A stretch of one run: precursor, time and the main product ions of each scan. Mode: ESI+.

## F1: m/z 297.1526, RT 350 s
m/z: 105.0515; 120.0675; 125.0734; 130.0511; 144.0831; 148.0868; 149.0217; 149.0705; 151.0343; 175.0781; 193.0946; 193.0975; 195.0790; 195.0984; 196.0778; 212.1063; 254.1142; 263.0966
RA: 333; 215; 282; 339; 209; 220; 271; 547; 277; 226; 277; 327; 908; 277; 231; 406; 999; 299

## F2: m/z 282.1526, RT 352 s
m/z: 79.0546; 84.0439; 91.0514; 105.0716; 106.0646; 109.0679; 118.0657; 121.0756; 122.0796; 130.0627; 136.0753; 153.9574; 156.9959; 187.0865; 197.0126; 232.1057; 249.0934; 280.1033
RA: 157; 260; 281; 185; 246; 149; 152; 999; 146; 155; 599; 193; 149; 210; 160; 486; 201; 174

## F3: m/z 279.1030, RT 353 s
m/z: 121.0760; 136.0734; 136.9550; 148.9917; 149.0235; 149.0357; 153.9536; 154.0781; 158.9751; 162.0385; 167.9693; 171.0345; 176.9836; 197.0093; 203.0004; 219.0568; 232.1101; 236.0291
RA: 173; 348; 164; 204; 665; 161; 492; 219; 230; 196; 158; 225; 999; 187; 253; 452; 207; 170

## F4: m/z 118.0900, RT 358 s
m/z: 95.0524; 105.0403; 105.0481; 113.9610; 114.0443; 116.0689; 118.0880
RA: 59; 63; 61; 52; 69; 52; 999

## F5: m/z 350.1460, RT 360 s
m/z: 103.0535; 130.0646; 131.0752; 158.0604; 159.0657; 160.0748; 161.0828; 175.0865; 176.0741; 186.0555; 203.0840; 204.0664; 205.0735; 205.0889; 221.0940; 286.1205; 287.1027; 332.1273
RA: 183; 254; 194; 389; 137; 170; 100; 202; 107; 341; 451; 999; 225; 104; 175; 117; 123; 195

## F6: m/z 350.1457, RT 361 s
m/z: 84.0446; 103.0539; 130.0503; 130.0648; 147.0757; 148.0739; 158.0591; 159.0696; 160.0732; 175.0873; 186.0541; 193.0979; 203.0806; 204.0656; 205.0717; 221.0922; 287.1037; 332.1234
RA: 105; 193; 129; 373; 76; 75; 333; 141; 94; 214; 132; 79; 346; 999; 200; 231; 98; 155

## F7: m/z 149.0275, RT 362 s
m/z: 88.9019; 91.0508; 97.0056; 106.0657; 107.0328; 121.0295; 121.0475; 124.9248; 127.1210; 129.0215; 149.0255
RA: 44; 190; 423; 211; 211; 299; 73; 190; 80; 255; 999

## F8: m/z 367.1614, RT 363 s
m/z: 130.0636; 132.0784; 144.0739; 144.0822; 146.0612; 149.0681; 156.0899; 168.0844; 170.0949; 188.0688; 218.0693; 229.0963; 258.1121; 276.1219; 276.1354; 332.1165; 349.1430; 350.2011
RA: 218; 250; 195; 178; 999; 169; 265; 175; 169; 853; 233; 987; 198; 545; 303; 571; 632; 169

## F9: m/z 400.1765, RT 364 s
m/z: 115.0503; 120.0440; 120.0588; 129.0667; 130.0537; 135.0559; 151.0748; 181.0661; 192.1226; 238.0126; 254.0916; 264.0987; 265.0987; 265.1102; 325.1101; 337.1406; 348.1856; 400.1725
RA: 88; 265; 121; 88; 101; 184; 191; 123; 117; 94; 153; 999; 177; 110; 155; 105; 110; 173

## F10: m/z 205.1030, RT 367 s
m/z: 89.0386; 91.0542; 115.0542; 116.0581; 117.0575; 117.0690; 118.0648; 130.0651; 132.0815; 142.0660; 143.0736; 144.0807; 146.0598; 147.0644; 159.0917; 170.0601; 188.0703; 189.0751
RA: 66; 203; 366; 93; 272; 69; 324; 147; 125; 171; 222; 344; 999; 169; 164; 146; 495; 98

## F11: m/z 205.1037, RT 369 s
m/z: 89.0379; 91.0546; 115.0546; 116.0586; 117.0579; 118.0651; 130.0655; 132.0818; 142.0654; 143.0730; 144.0807; 145.0832; 146.0605; 147.0635; 159.0927; 170.0595; 188.0709; 189.0738
RA: 59; 191; 346; 63; 231; 285; 125; 104; 144; 186; 314; 39; 999; 128; 160; 119; 458; 75

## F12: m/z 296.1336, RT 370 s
m/z: 84.0441; 95.0493; 120.0449; 122.0603; 130.0498; 135.0557; 136.0627; 150.0547; 151.0631; 167.0821; 189.1034; 201.0659; 233.0926; 234.0942; 247.0693; 264.0977; 278.1150; 279.0954
RA: 628; 205; 482; 881; 379; 595; 684; 999; 833; 968; 124; 287; 596; 155; 138; 214; 142; 125

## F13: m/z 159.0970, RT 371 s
m/z: 90.0428; 91.0537; 98.9831; 105.0685; 115.0500; 116.0739; 117.0539; 120.0726; 130.0337; 130.0649; 132.0817; 132.9588; 140.0472; 142.0662; 146.9936; 148.9824; 148.9918; 151.9738
RA: 200; 243; 171; 271; 457; 200; 407; 207; 207; 535; 999; 193; 185; 392; 200; 178; 257; 235

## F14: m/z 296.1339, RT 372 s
m/z: 84.0449; 95.0491; 120.0454; 122.0599; 129.0664; 130.0505; 135.0557; 136.0620; 145.0318; 150.0554; 151.0625; 167.0817; 201.0652; 233.0933; 247.0706; 264.0968; 278.1136; 279.0993
RA: 228; 76; 159; 297; 51; 117; 228; 999; 46; 408; 280; 382; 114; 236; 79; 65; 52; 51

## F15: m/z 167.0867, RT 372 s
m/z: 83.0617; 83.0728; 96.0505; 97.0071; 103.0572; 107.0533; 109.0376; 110.0614; 120.0256; 120.0440; 122.0597; 126.0772; 135.0474; 135.0565; 136.0758; 142.9681; 150.0494; 152.0561
RA: 395; 130; 339; 142; 154; 179; 136; 130; 216; 154; 512; 191; 456; 999; 204; 197; 173; 623

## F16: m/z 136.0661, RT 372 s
m/z: 80.0521; 91.0596; 92.0497; 95.0434; 95.0867; 99.9480; 105.0560; 107.0613; 114.0427; 119.0339; 119.0599; 121.0879
RA: 191; 164; 131; 256; 118; 151; 197; 92; 230; 999; 138; 204

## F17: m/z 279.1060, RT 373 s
m/z: 83.0605; 120.0772; 121.0265; 135.9467; 136.9524; 149.0260; 150.0597; 153.9598; 165.9902; 174.0569; 176.9848; 189.0623; 195.1107; 196.0017; 219.0565; 219.0686; 219.1097; 238.0456
RA: 160; 143; 298; 184; 262; 987; 184; 408; 136; 131; 999; 196; 150; 126; 589; 289; 172; 136

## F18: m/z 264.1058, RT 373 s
m/z: 84.9597; 92.0483; 94.0595; 130.0581; 141.0217; 162.1130; 164.1051; 165.0321; 171.0551; 176.9857; 177.9601; 185.0939; 192.0368; 216.0626; 219.1712; 221.9799; 237.9960; 255.1101
RA: 376; 296; 272; 272; 256; 272; 280; 280; 304; 999; 288; 272; 312; 272; 368; 264; 264; 288

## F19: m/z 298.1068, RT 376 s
m/z: 84.0429; 95.0495; 98.0596; 119.0336; 120.0474; 122.0578; 122.0787; 130.0524; 135.0907; 136.0622; 137.0481; 151.0607; 167.0842; 168.0844; 201.0663; 217.0921; 233.0876; 234.0919
RA: 109; 129; 98; 91; 143; 246; 109; 183; 165; 999; 102; 115; 224; 88; 88; 96; 208; 143

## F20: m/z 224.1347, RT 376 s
m/z: 79.0578; 91.0531; 93.0704; 95.0494; 119.0477; 119.0832; 120.0561; 121.0654; 134.0955; 145.0605; 161.0602; 163.0764; 164.0502; 165.0545; 202.0169; 204.0542; 217.0898; 224.1361
RA: 181; 589; 794; 95; 300; 95; 149; 999; 98; 113; 92; 205; 107; 606; 101; 104; 92; 627

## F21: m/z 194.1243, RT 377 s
m/z: 82.0366; 89.0379; 90.9486; 105.0692; 106.0736; 106.9884; 107.0490; 118.0415; 121.9671; 133.0712; 133.0948; 134.0694; 135.0457; 138.0689; 149.0235; 166.0480; 167.0638; 175.1470
RA: 95; 278; 95; 429; 199; 90; 250; 101; 90; 157; 182; 138; 999; 171; 109; 126; 84; 95

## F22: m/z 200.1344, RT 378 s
m/z: 84.9628; 88.9336; 98.0601; 112.9712; 113.9593; 117.9666; 133.0058; 136.9576; 144.0794; 148.9712; 154.1244; 155.0826; 159.9710; 175.9847; 176.9852; 177.0076; 179.0256; 196.9211
RA: 291; 218; 418; 236; 291; 218; 345; 218; 218; 218; 563; 227; 999; 291; 236; 291; 336; 245

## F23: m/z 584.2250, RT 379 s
m/z: 130.0546; 147.0539; 148.0485; 177.0586; 231.0453; 231.0578; 245.1479; 293.0986; 325.1002; 334.8397; 359.9002; 454.1414; 455.1644; 456.1280; 458.1495; 504.8987; 527.1776; 568.0948
RA: 471; 657; 685; 500; 999; 799; 500; 742; 699; 599; 528; 685; 585; 542; 485; 542; 671; 642

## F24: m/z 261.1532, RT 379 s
m/z: 84.0443; 86.0969; 118.0398; 130.0493; 131.9787; 132.1024; 142.0475; 142.0981; 150.0512; 153.9534; 159.9697; 176.9826; 177.9789; 185.9831; 198.1142; 213.0880; 244.1188; 245.1118
RA: 999; 531; 73; 165; 105; 606; 127; 81; 113; 93; 315; 139; 163; 97; 383; 97; 491; 117

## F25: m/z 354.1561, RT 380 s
m/z: 154.0814; 174.9890; 180.0843; 180.1198; 183.1455; 194.1085; 195.0953; 208.0954; 209.0770; 225.1032; 239.1002; 263.1779; 288.9153; 310.9991; 323.1753; 327.9537; 337.1178; 337.1631
RA: 268; 252; 637; 417; 260; 291; 496; 315; 456; 999; 433; 275; 322; 275; 338; 260; 433; 456

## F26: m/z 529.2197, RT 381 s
m/z: 84.0435; 130.0490; 182.1338; 209.0735; 217.1530; 218.0856; 235.1212; 237.0651; 238.0729; 238.1118; 254.0890; 270.1548; 271.9543; 278.0723; 351.0312; 365.1223; 387.1532; 524.1767
RA: 502; 321; 205; 999; 199; 216; 269; 333; 917; 222; 310; 205; 210; 205; 210; 654; 228; 216

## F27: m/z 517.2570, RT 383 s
m/z: 121.0759; 122.0799; 122.0901; 127.0433; 186.1065; 187.0867; 232.1105; 233.0963; 233.1078; 249.0904; 250.1187; 250.1647; 251.1219; 252.1204; 268.1312; 388.1967; 472.1693; 499.2267
RA: 410; 66; 23; 20; 33; 91; 291; 22; 28; 23; 999; 27; 76; 26; 202; 26; 24; 35

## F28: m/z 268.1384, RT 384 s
m/z: 84.0474; 93.0571; 94.0625; 103.0549; 119.0298; 121.0652; 121.0828; 130.0507; 133.9679; 138.0895; 147.9528; 171.0925; 173.0302; 201.1214; 210.0653; 215.1118; 250.1097; 259.1204
RA: 227; 134; 138; 296; 146; 999; 130; 366; 130; 345; 142; 134; 162; 175; 146; 138; 650; 227

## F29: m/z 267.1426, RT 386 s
m/z: 84.0439; 95.0494; 103.0556; 121.0672; 130.0499; 138.0864; 138.0975; 151.0881; 184.0685; 204.1018; 209.0969; 216.8959; 221.1323; 242.8929; 250.1038; 250.1175; 251.1161; 256.0792
RA: 68; 70; 114; 999; 306; 128; 77; 79; 90; 110; 84; 70; 70; 79; 128; 163; 211; 70

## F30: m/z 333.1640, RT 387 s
m/z: 84.0451; 130.0478; 144.0674; 144.0831; 145.0765; 146.0790; 161.0708; 168.0672; 169.0766; 169.0887; 169.1000; 170.0781; 172.0972; 187.0847; 197.9019; 204.1096; 250.1175; 331.1272
RA: 98; 122; 94; 46; 999; 86; 73; 64; 748; 151; 128; 61; 49; 463; 48; 381; 53; 57

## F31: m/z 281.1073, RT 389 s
m/z: 125.9612; 130.0502; 136.9519; 136.9549; 149.0223; 152.0617; 176.9854; 184.0939; 196.0027; 197.0317; 219.0551; 221.0899; 222.1259; 237.1100; 279.0940; 279.1162; 279.1405; 279.1711
RA: 107; 127; 107; 142; 999; 105; 138; 103; 93; 97; 158; 101; 95; 109; 666; 144; 111; 107

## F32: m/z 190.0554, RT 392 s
m/z: 79.0676; 89.0384; 104.8881; 105.0693; 107.9501; 111.0497; 116.0518; 117.0523; 126.9381; 133.0640; 149.0329; 160.0496; 161.0602; 162.0547; 162.1454; 163.0479; 163.0596; 165.9635
RA: 73; 235; 63; 123; 90; 65; 248; 80; 65; 65; 70; 83; 60; 999; 110; 88; 120; 60

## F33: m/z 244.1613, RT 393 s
m/z: 83.0497; 83.0578; 85.0285; 86.0322; 101.0606; 105.0450; 109.1015; 120.0801; 130.0616; 144.1008; 149.0590; 150.1375; 185.0787; 185.0831; 185.1082; 193.0712; 194.0786; 196.0957
RA: 167; 37; 999; 52; 46; 27; 33; 49; 51; 70; 29; 32; 607; 596; 66; 29; 27; 48

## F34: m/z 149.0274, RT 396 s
m/z: 84.0425; 90.9019; 117.8602; 121.0424; 121.0508; 145.9745
RA: 758; 861; 345; 999; 896; 723

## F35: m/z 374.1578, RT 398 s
m/z: 84.0822; 129.1027; 167.0696; 168.0824; 168.0931; 180.0784; 181.0885; 182.0913; 193.0869; 210.0924; 211.0970; 212.0952; 212.1083; 227.1165; 242.1028; 242.1258; 243.1048; 356.1569
RA: 212; 101; 247; 158; 130; 859; 229; 256; 129; 385; 108; 106; 143; 225; 999; 166; 166; 399

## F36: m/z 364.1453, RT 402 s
m/z: 117.0721; 118.0839; 127.1037; 142.0197; 144.0379; 159.0938; 168.0581; 208.0026; 214.0780; 216.1075; 226.8909; 261.0651; 261.0905; 264.0961; 287.1153; 302.1309; 320.1413; 321.1480
RA: 196; 335; 214; 335; 231; 300; 306; 219; 260; 243; 219; 347; 312; 266; 237; 300; 999; 312

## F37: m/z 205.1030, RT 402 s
m/z: 80.0494; 80.0644; 97.0070; 108.0422; 130.0625; 132.0436; 132.0811; 133.9785; 147.0808; 148.9880; 152.0568; 160.0744; 162.0583; 165.0342; 176.0253; 177.1029; 180.9787; 188.0630
RA: 297; 306; 279; 423; 486; 306; 999; 324; 333; 324; 315; 513; 306; 459; 297; 711; 297; 288

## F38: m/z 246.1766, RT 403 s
m/z: 85.0281; 86.0953; 98.0805; 101.0114; 116.1068; 144.1026; 153.9541; 154.0719; 154.0852; 160.9126; 165.0340; 174.1132; 187.0983; 196.0006; 211.1294; 213.0891; 216.1120; 232.0540
RA: 999; 79; 46; 46; 45; 148; 45; 48; 84; 49; 51; 64; 431; 46; 48; 51; 46; 55

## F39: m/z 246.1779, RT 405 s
m/z: 85.0283; 87.0454; 92.9006; 129.0962; 144.0973; 146.9713; 148.0831; 149.9893; 153.0229; 164.9848; 165.0635; 165.9536; 174.1031; 186.9583; 187.0960; 191.0833; 222.9617; 246.1767
RA: 999; 26; 24; 29; 53; 25; 26; 31; 27; 25; 24; 26; 29; 27; 321; 25; 37; 163

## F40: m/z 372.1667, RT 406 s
m/z: 168.0811; 180.0799; 181.0904; 192.0749; 195.0966; 198.0825; 206.0789; 209.0815; 210.0901; 210.1056; 225.0926; 225.1049; 226.1088; 279.1118; 354.1454; 354.1787; 354.1948; 355.1514
RA: 143; 313; 122; 57; 76; 59; 66; 115; 139; 89; 132; 164; 96; 67; 999; 58; 92; 188

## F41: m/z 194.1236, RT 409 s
m/z: 90.0428; 93.0689; 95.0472; 105.0696; 107.0499; 120.0809; 133.0629; 133.0727; 135.0431; 135.0616; 136.0499; 138.0591; 149.9668; 151.0618; 160.0477; 190.9881; 192.1004; 192.1343
RA: 210; 203; 370; 524; 657; 230; 566; 671; 999; 224; 370; 398; 210; 203; 224; 245; 224; 217

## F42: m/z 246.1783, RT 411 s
m/z: 85.0284; 86.0323; 144.1017; 187.0966; 187.1178; 188.0994
RA: 999; 38; 50; 273; 16; 42

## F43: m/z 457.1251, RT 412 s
m/z: 102.0541; 109.0823; 116.0733; 128.0634; 172.0868; 172.9618; 198.0731; 198.0768; 212.0647; 216.0773; 243.0870; 252.1348; 260.1042; 266.1115; 359.1317; 416.1404; 439.0994; 457.1319
RA: 196; 206; 269; 201; 635; 196; 349; 259; 190; 206; 888; 312; 275; 190; 476; 217; 999; 639

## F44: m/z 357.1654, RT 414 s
m/z: 134.0565; 138.0561; 154.0851; 174.0890; 181.0837; 189.0909; 193.0818; 196.1056; 217.2545; 228.0904; 242.0917; 244.1001; 251.1159; 287.0888; 295.1148; 300.1670; 338.1616; 355.1503
RA: 122; 122; 225; 122; 137; 122; 202; 160; 149; 130; 999; 156; 145; 137; 122; 168; 141; 153

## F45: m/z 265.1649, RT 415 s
m/z: 104.1119; 104.9493; 120.0843; 121.0759; 126.9588; 155.1149; 166.0838; 167.0519; 176.9853; 187.1006; 191.0875; 193.1967; 197.0972; 202.0995; 205.0832; 212.0178; 223.1103; 230.0668
RA: 233; 278; 248; 406; 225; 338; 225; 248; 999; 240; 263; 225; 248; 233; 233; 240; 270; 255

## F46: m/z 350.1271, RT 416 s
m/z: 91.0542; 106.0654; 107.0686; 114.0000; 114.0374; 118.0647; 121.0104; 146.0621; 160.0430; 164.0520; 165.0672; 174.0549; 192.0479; 193.0490; 211.0757; 259.0901; 305.0966; 333.0883
RA: 105; 999; 74; 140; 157; 157; 64; 37; 425; 183; 41; 295; 498; 57; 78; 57; 48; 43

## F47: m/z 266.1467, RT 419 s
m/z: 84.0411; 84.0781; 85.0281; 86.0300; 105.0374; 121.0760; 130.0502; 132.0805; 136.9557; 144.1015; 144.1125; 145.0866; 179.1792; 207.0659; 208.0664; 223.9548; 235.1423; 246.1892
RA: 35; 45; 999; 37; 142; 37; 58; 36; 68; 36; 34; 40; 36; 532; 104; 57; 37; 37

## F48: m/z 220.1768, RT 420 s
m/z: 72.9401; 89.9614; 91.0548; 117.0667; 117.0804; 118.9797; 121.0650; 128.0616; 132.9952; 153.9557; 161.0950; 161.1418; 162.0990; 163.0737; 166.0976; 175.0849; 178.1214; 185.2021
RA: 126; 90; 324; 123; 87; 85; 162; 154; 128; 126; 999; 90; 175; 205; 92; 128; 187; 95

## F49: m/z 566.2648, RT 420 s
m/z: 84.0443; 121.0515; 130.0520; 135.0567; 137.0718; 175.0877; 203.0783; 203.0936; 246.0839; 247.0705; 248.1060; 253.1130; 254.1044; 264.0992; 266.1125; 266.1578; 266.1822; 267.1180
RA: 53; 40; 48; 68; 150; 77; 68; 37; 45; 29; 68; 106; 27; 135; 999; 47; 27; 97

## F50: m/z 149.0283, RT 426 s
m/z: 84.0804; 91.0540; 104.8959; 114.0884; 126.0703; 132.0682; 147.0418; 147.0882; 149.0272
RA: 98; 999; 43; 136; 147; 163; 310; 179; 255

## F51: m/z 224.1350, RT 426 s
m/z: 77.0377; 79.0544; 91.0546; 92.0571; 93.0697; 94.0803; 103.0540; 105.0449; 119.0490; 121.0663; 153.1347; 161.1165; 165.0556; 166.0612; 173.0725; 178.1254; 191.0833; 200.9738
RA: 56; 145; 612; 84; 977; 60; 52; 60; 119; 383; 67; 67; 999; 266; 71; 60; 61; 54

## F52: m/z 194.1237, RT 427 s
m/z: 97.0749; 105.0418; 105.0685; 107.0498; 120.9497; 125.0035; 126.0583; 128.0634; 133.0659; 135.0447; 135.0537; 136.0480; 150.0943; 154.0111; 165.0163; 168.0645; 180.1066; 184.1204
RA: 62; 67; 311; 301; 67; 69; 69; 67; 143; 999; 275; 108; 74; 65; 67; 69; 67; 72

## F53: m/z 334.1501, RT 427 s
m/z: 84.0448; 118.0643; 118.0837; 132.0884; 143.0760; 144.0806; 146.0627; 159.0859; 164.0561; 188.0709; 189.0727; 194.9497; 205.0987; 215.9230; 223.0827; 225.1032; 225.1187; 318.1089
RA: 78; 107; 50; 59; 60; 87; 95; 87; 40; 999; 104; 52; 80; 48; 60; 58; 47; 55

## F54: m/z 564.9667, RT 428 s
m/z: 86.0962; 110.0727; 117.0695; 171.1145; 198.0751; 198.0870; 207.1293; 209.1046; 210.0897; 216.0988; 217.0811; 227.1556; 235.1191; 264.1002; 301.1856; 301.2039; 310.1223; 329.1731
RA: 262; 295; 203; 311; 370; 999; 177; 193; 269; 210; 236; 190; 331; 216; 373; 279; 183; 223

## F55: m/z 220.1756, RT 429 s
m/z: 91.0570; 132.9934; 139.0219; 148.9899; 159.9663; 161.0962; 161.1062; 161.1193; 162.0973; 163.0068; 163.0166; 163.0403; 173.0906; 175.0841; 176.9843; 178.1316; 178.9989; 194.9955
RA: 438; 163; 153; 255; 347; 999; 474; 229; 250; 148; 199; 250; 153; 148; 433; 153; 158; 184

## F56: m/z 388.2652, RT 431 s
m/z: 101.0589; 104.0484; 104.0588; 133.0864; 149.0266; 154.0892; 167.0351; 177.1188; 180.0826; 191.0838; 212.0920; 221.1400; 239.1487; 265.1505; 283.1754; 353.1262; 371.2275; 371.2574
RA: 132; 132; 101; 999; 101; 140; 116; 225; 168; 140; 166; 202; 158; 194; 155; 145; 841; 111

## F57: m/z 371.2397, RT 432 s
m/z: 122.0786; 133.0852; 148.0738; 180.0776; 181.1023; 208.0670; 208.0779; 212.1011; 225.1009; 241.1001; 243.1143; 267.0562; 282.1021; 308.1393; 332.1391; 351.1372; 354.1283; 354.1469
RA: 259; 345; 316; 999; 251; 604; 633; 316; 819; 453; 309; 302; 259; 704; 251; 251; 453; 611

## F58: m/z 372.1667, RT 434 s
m/z: 98.0625; 153.0726; 154.0776; 167.0687; 168.0789; 179.0736; 180.0810; 181.0854; 197.1166; 208.0792; 210.0876; 225.1069; 227.0964; 227.1001; 228.1021; 229.1018; 243.1111; 354.1464
RA: 70; 85; 98; 80; 270; 60; 999; 119; 81; 386; 69; 198; 95; 74; 386; 64; 146; 104

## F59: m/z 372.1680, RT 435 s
m/z: 99.0427; 143.0735; 168.0816; 180.0817; 180.1130; 181.0908; 181.1006; 208.0762; 208.0914; 225.1009; 225.1096; 226.1038; 227.0950; 228.1054; 233.0962; 242.1024; 243.1148; 335.2010
RA: 152; 191; 425; 999; 132; 146; 141; 715; 259; 321; 332; 200; 146; 155; 169; 225; 138; 141

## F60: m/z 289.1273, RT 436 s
m/z: 153.0608; 154.0890; 155.0749; 158.0810; 167.0835; 168.0802; 169.0804; 170.0975; 180.0825; 182.0956; 188.0693; 198.0882; 210.0875; 216.1041; 216.1255; 217.1093; 226.0822; 272.0753
RA: 166; 184; 195; 195; 205; 379; 184; 942; 393; 376; 166; 174; 220; 999; 181; 216; 241; 191

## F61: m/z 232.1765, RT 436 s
m/z: 81.0633; 85.0263; 91.0493; 105.0700; 115.9716; 116.0599; 130.0718; 134.0317; 145.0586; 145.1019; 146.1096; 154.9662; 156.0792; 157.1597; 173.0965; 174.0986; 199.1010; 216.0130
RA: 50; 45; 50; 53; 51; 87; 101; 48; 59; 61; 50; 47; 48; 47; 999; 319; 48; 48

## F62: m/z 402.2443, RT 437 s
m/z: 84.0439; 135.0547; 137.0688; 147.0856; 175.0859; 203.0791; 225.1007; 246.0852; 247.0890; 248.1080; 253.1049; 254.0953; 256.1047; 264.0972; 265.0932; 266.1136; 267.1192; 382.1512
RA: 120; 207; 198; 154; 122; 198; 128; 207; 108; 159; 150; 165; 103; 525; 127; 999; 175; 107

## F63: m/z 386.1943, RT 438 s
m/z: 94.0658; 134.0715; 135.0785; 147.0759; 166.0632; 182.0838; 183.0961; 193.0774; 209.1002; 210.1018; 213.1028; 240.1135; 240.1490; 241.1195; 241.1360; 256.1316; 265.1289; 368.1703
RA: 64; 100; 124; 52; 48; 40; 93; 59; 45; 203; 149; 999; 76; 249; 55; 104; 73; 56

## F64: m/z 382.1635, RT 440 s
m/z: 92.0468; 106.0687; 108.0447; 122.0641; 167.0744; 167.0903; 195.0906; 207.0918; 210.1039; 238.0971; 238.1141; 240.1136; 241.0617; 248.1087; 256.1299; 257.0908; 258.0942; 339.9136
RA: 114; 167; 159; 173; 195; 145; 343; 218; 151; 505; 206; 410; 123; 170; 206; 999; 176; 112

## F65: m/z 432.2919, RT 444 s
m/z: 89.0596; 123.9497; 133.0859; 134.0866; 136.0525; 162.0936; 172.0770; 177.1140; 178.1321; 221.1373; 238.8705; 251.0126; 283.1744; 327.2019; 371.2261; 379.1824; 415.2544; 416.2581
RA: 116; 45; 627; 44; 43; 50; 48; 454; 48; 121; 43; 51; 62; 62; 111; 43; 999; 93

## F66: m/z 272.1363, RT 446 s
m/z: 83.0658; 85.0263; 87.0668; 116.0013; 132.1016; 151.0893; 170.0788; 193.0970; 194.1011; 202.0864; 205.0700; 211.1067; 218.1059; 226.1232; 227.1216; 247.0137; 253.1358; 270.1043
RA: 183; 199; 199; 161; 183; 682; 177; 999; 252; 188; 177; 634; 215; 843; 478; 183; 242; 177

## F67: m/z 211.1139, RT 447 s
m/z: 87.0454; 90.9018; 95.0568; 97.0145; 106.0641; 122.8426; 124.0929; 125.0702; 151.0354; 151.0858; 151.1897; 152.0889; 152.1059; 169.0958; 175.0882; 192.1088; 193.0116; 194.0146
RA: 91; 70; 119; 91; 94; 73; 80; 87; 80; 999; 101; 101; 84; 283; 98; 112; 73; 136

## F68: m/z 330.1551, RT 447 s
m/z: 87.0442; 94.0654; 96.0451; 108.0466; 109.0567; 121.0371; 122.0583; 122.0660; 123.0558; 123.0683; 135.0572; 136.0576; 149.0721; 180.0594; 182.0975; 226.0989; 244.1093; 313.0342
RA: 94; 108; 94; 155; 94; 120; 115; 111; 231; 134; 402; 94; 999; 106; 94; 471; 197; 172

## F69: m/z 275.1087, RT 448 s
m/z: 87.9431; 125.9603; 141.0762; 148.9874; 154.1175; 156.0789; 175.0011; 176.9841; 176.9937; 177.0062; 184.0771; 194.9965; 195.0565; 202.9984; 203.1127; 204.0005; 236.0339; 240.1024
RA: 141; 141; 176; 189; 189; 216; 145; 999; 422; 246; 233; 559; 150; 238; 150; 189; 246; 145

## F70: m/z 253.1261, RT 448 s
m/z: 87.0482; 95.0591; 106.0642; 130.0633; 131.0682; 133.0799; 151.0865; 152.0900; 152.1096; 169.0964; 169.1179; 175.0880; 188.9257; 193.0979; 194.0995; 211.1089; 212.1111; 212.1332
RA: 20; 62; 46; 19; 29; 19; 999; 111; 19; 65; 20; 78; 32; 757; 69; 216; 36; 26

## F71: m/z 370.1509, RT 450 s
m/z: 167.0733; 168.0849; 179.0774; 180.0786; 181.0840; 195.0956; 206.0614; 206.0916; 207.0680; 208.0754; 223.0840; 225.1038; 278.0989; 306.1236; 352.1233; 352.1667; 353.1239; 353.1521
RA: 176; 186; 147; 492; 121; 111; 371; 168; 616; 484; 498; 191; 101; 260; 999; 153; 260; 119

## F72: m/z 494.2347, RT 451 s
m/z: 116.0161; 152.0851; 152.1211; 162.0242; 188.0852; 201.1148; 240.0146; 245.1218; 293.2165; 329.1800; 330.9043; 348.1436; 365.1754; 366.1789; 399.8061; 483.2790; 484.1847; 494.2386
RA: 195; 119; 222; 360; 139; 119; 106; 208; 109; 119; 106; 522; 999; 232; 129; 116; 116; 284

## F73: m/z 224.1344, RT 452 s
m/z: 91.0561; 93.0695; 95.0478; 103.0532; 104.0572; 107.0470; 119.0505; 121.0494; 121.0647; 149.0478; 163.1006; 165.0542; 165.0687; 165.0796; 166.0587; 195.1121; 201.9428; 222.1121
RA: 481; 516; 213; 134; 79; 79; 114; 134; 436; 77; 84; 999; 230; 233; 315; 119; 79; 77

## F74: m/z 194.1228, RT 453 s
m/z: 80.0493; 89.0374; 90.0449; 105.0716; 106.0719; 106.1287; 107.0514; 108.0455; 123.9616; 133.0646; 133.1028; 134.0831; 135.0449; 136.0543; 152.0209; 178.0845; 188.9267; 192.1382
RA: 104; 216; 209; 97; 149; 112; 570; 116; 119; 391; 116; 108; 999; 127; 86; 119; 123; 209
